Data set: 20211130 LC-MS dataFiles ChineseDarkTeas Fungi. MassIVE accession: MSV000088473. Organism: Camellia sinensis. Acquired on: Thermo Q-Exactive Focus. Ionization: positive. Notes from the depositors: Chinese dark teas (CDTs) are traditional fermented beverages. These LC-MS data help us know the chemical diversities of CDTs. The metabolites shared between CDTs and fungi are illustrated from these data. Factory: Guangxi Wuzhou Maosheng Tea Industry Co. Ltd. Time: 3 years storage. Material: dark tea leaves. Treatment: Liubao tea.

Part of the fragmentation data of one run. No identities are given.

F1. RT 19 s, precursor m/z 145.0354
Vs, above 60% of base peak: 122.0194
M, 5-25%: 78.9972 97.0078 99.0035 100.1122
W, below 5%: 80.9927 104.0087

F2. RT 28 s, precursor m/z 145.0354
Vs, above 60% of base peak: 122.0194
M, 5-25%: 78.9972 97.0078 99.0034 100.1122
W, below 5%: 60.9868 104.0086

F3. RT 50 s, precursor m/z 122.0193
Vs, above 60% of base peak: 122.0195
S, 25-60%: 97.0078
M, 5-25%: 78.9972 99.0035
W, below 5%: 60.9868 80.9928 104.0086

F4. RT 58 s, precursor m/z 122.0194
Vs, above 60% of base peak: 122.0194
S, 25-60%: 97.0078
M, 5-25%: 78.9972 99.0034
W, below 5%: 60.9867 80.9927 104.0086

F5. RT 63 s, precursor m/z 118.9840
Vs, above 60% of base peak: 68.9523
M, 5-25%: 101.0254

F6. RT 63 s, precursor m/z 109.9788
Vs, above 60% of base peak: 68.9523 86.9929 87.0042 105.0034
S, 25-60%: 68.9823 100.0246
M, 5-25%: 77.9990 82.0140
W, below 5%: 63.8963

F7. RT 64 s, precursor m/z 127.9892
Vs, above 60% of base peak: 68.9523 86.9929 100.0245 105.0035
S, 25-60%: 68.9824 82.0139
M, 5-25%: 110.0089 118.0352 123.0142

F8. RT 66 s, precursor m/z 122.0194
Vs, above 60% of base peak: 122.0194
S, 25-60%: 97.0078
M, 5-25%: 78.9972 99.0034
W, below 5%: 60.9868 80.9927 104.0087

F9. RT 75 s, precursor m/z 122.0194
Vs, above 60% of base peak: 122.0195
S, 25-60%: 97.0079
M, 5-25%: 78.9972 99.0035
W, below 5%: 60.9869 80.9927 104.0087

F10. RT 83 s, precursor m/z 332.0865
Vs, above 60% of base peak: 332.0866
S, 25-60%: 266.0658
M, 5-25%: 73.0286 237.0281
W, below 5%: 108.0014 128.0408 137.9607 147.9263 150.1428 156.1306 200.0431

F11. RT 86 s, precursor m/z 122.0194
Vs, above 60% of base peak: 122.0195
S, 25-60%: 97.0078
M, 5-25%: 78.9972 99.0035
W, below 5%: 60.9867 80.9928 90.0150 104.0088

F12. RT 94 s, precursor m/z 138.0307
Vs, above 60% of base peak: 124.0151
S, 25-60%: 115.0148
M, 5-25%: 78.9973 122.0196 133.0250 136.0350
W, below 5%: 60.9868 80.9931 99.0034

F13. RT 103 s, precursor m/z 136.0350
Vs, above 60% of base peak: 122.0194
S, 25-60%: 99.0034 113.0191 136.0351
M, 5-25%: 78.9972 80.9929 97.0077 104.0087
W, below 5%: 60.9868 111.0233 119.0352

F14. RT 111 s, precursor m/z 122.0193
Vs, above 60% of base peak: 122.0194
S, 25-60%: 97.0078
M, 5-25%: 78.9971 99.0034
W, below 5%: 60.9868 80.9928 104.0086 120.0237

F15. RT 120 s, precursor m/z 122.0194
Vs, above 60% of base peak: 122.0194
S, 25-60%: 97.0078
M, 5-25%: 78.9972 99.0034
W, below 5%: 60.9868 80.9928 104.0085

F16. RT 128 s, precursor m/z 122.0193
Vs, above 60% of base peak: 122.0195
S, 25-60%: 97.0078
M, 5-25%: 78.9972 99.0035
W, below 5%: 60.9868 80.9927 104.0086

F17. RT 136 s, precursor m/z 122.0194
Vs, above 60% of base peak: 122.0195
S, 25-60%: 97.0078
M, 5-25%: 78.9972 99.0035
W, below 5%: 60.9867 80.9928 104.0086

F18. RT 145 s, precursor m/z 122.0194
Vs, above 60% of base peak: 122.0194
S, 25-60%: 97.0078
M, 5-25%: 78.9972 99.0035
W, below 5%: 60.9868 80.9927 104.0088

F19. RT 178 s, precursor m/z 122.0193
Vs, above 60% of base peak: 122.0194
S, 25-60%: 97.0078
M, 5-25%: 78.9972 99.0034
W, below 5%: 60.9869 80.9927 104.0086

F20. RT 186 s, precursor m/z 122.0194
Vs, above 60% of base peak: 122.0194
S, 25-60%: 97.0078
M, 5-25%: 78.9972 99.0034
W, below 5%: 60.9868 80.9927 104.0086

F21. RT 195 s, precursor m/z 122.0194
Vs, above 60% of base peak: 122.0194
S, 25-60%: 97.0078
M, 5-25%: 78.9972 99.0034
W, below 5%: 60.9868 80.9925 104.0086 120.0242

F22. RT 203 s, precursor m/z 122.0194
Vs, above 60% of base peak: 122.0195
S, 25-60%: 97.0078
M, 5-25%: 78.9972 99.0034
W, below 5%: 60.9868 80.9927 104.0086

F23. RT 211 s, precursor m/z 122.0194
Vs, above 60% of base peak: 122.0195
S, 25-60%: 97.0078
M, 5-25%: 78.9972 99.0035
W, below 5%: 60.9868 80.9928 104.0087 120.0239

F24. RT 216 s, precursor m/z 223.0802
Vs, above 60% of base peak: 223.0808
S, 25-60%: 176.9805 199.9962
W, below 5%: 144.0682 147.8170 194.9916

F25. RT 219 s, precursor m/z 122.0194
Vs, above 60% of base peak: 122.0195
S, 25-60%: 97.0078
M, 5-25%: 78.9972 99.0034
W, below 5%: 60.9868 80.9927 104.0087 120.0237

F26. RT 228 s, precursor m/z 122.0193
Vs, above 60% of base peak: 122.0194
S, 25-60%: 97.0078
M, 5-25%: 78.9972 99.0034
W, below 5%: 60.9868 80.9927 104.0085 120.0238

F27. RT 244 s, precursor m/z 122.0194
Vs, above 60% of base peak: 122.0194
S, 25-60%: 97.0078
M, 5-25%: 78.9972 99.0034
W, below 5%: 60.9868 79.0180 80.9928 104.0086

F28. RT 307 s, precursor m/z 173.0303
Vs, above 60% of base peak: 122.0195 150.0145
S, 25-60%: 99.0035
M, 5-25%: 80.9928 97.0078 132.0038
W, below 5%: 78.9972 104.0088

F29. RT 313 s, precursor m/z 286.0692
Vs, above 60% of base peak: 263.0537
S, 25-60%: 261.0577 286.0691
M, 5-25%: 62.9167 69.9306 112.0911 236.2141

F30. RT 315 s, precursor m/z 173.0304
Vs, above 60% of base peak: 122.0195 150.0144
S, 25-60%: 99.0035
M, 5-25%: 97.0077 132.0037
W, below 5%: 80.9930 104.0089 126.9984
